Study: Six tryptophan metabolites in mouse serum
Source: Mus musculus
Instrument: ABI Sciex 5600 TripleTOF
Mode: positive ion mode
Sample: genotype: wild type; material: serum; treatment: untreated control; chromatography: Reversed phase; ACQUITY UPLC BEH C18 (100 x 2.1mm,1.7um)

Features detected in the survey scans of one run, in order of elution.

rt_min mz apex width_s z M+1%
16.99 324.2380 2.1e2 12 - -
17.03 453.3050 9.6e2 36 - -
17.03 173.0793 4.4e2 29 - -
17.07 200.1645 9.7e2 10 - -
17.07 396.2559 8.1e2 14 - -
17.07 583.4038 7.9e2 36 - -
17.07 527.4353 7.0e2 21 - -
17.07 390.2557 3.4e2 14 - -
17.11 483.4078 1.2e3 21 - -
17.11 406.2930 1.2e3 14 - -
17.11 285.1313 1.0e3 74 - -
17.11 465.3785 8.1e2 21 - -
17.11 403.3534 7.6e2 10 - -
17.11 676.4574 5.7e2 14 - -
17.11 347.2455 3.2e2 17 - -
17.11 154.9662 3.0e2 24 - -
17.11 442.2086 3.0e2 17 - -
17.15 558.4207 1.7e3 24 - -
17.15 318.1710 1.6e3 10 - -
17.15 439.3818 1.5e3 24 - -
17.15 298.6556 1.5e3 10 - -
17.15 467.3210 1.4e3 12 - -
17.15 568.3384 1.2e3 12 - -
17.15 547.3479 1.2e3 12 - -
17.15 421.3534 1.2e3 19 - -
17.15 476.2995 1.2e3 12 - -
17.15 869.5373 1.1e3 14 - -
17.15 395.2642 1.1e3 31 - -
17.15 432.2781 1.0e3 12 - -
17.15 219.1736 9.4e2 10 - -
17.15 271.1161 8.6e2 10 - -
17.15 495.3132 8.4e2 12 - -
17.15 480.2788 7.8e2 19 - -
17.15 387.1973 7.0e2 31 - -
17.15 512.3470 6.4e2 24 - -
17.15 650.4304 6.0e2 19 - -
17.15 452.3994 6.0e2 17 - -
17.15 261.1302 5.3e2 40 - -
17.15 790.5580 5.3e2 14 - -
17.15 366.2481 4.5e2 19 - -
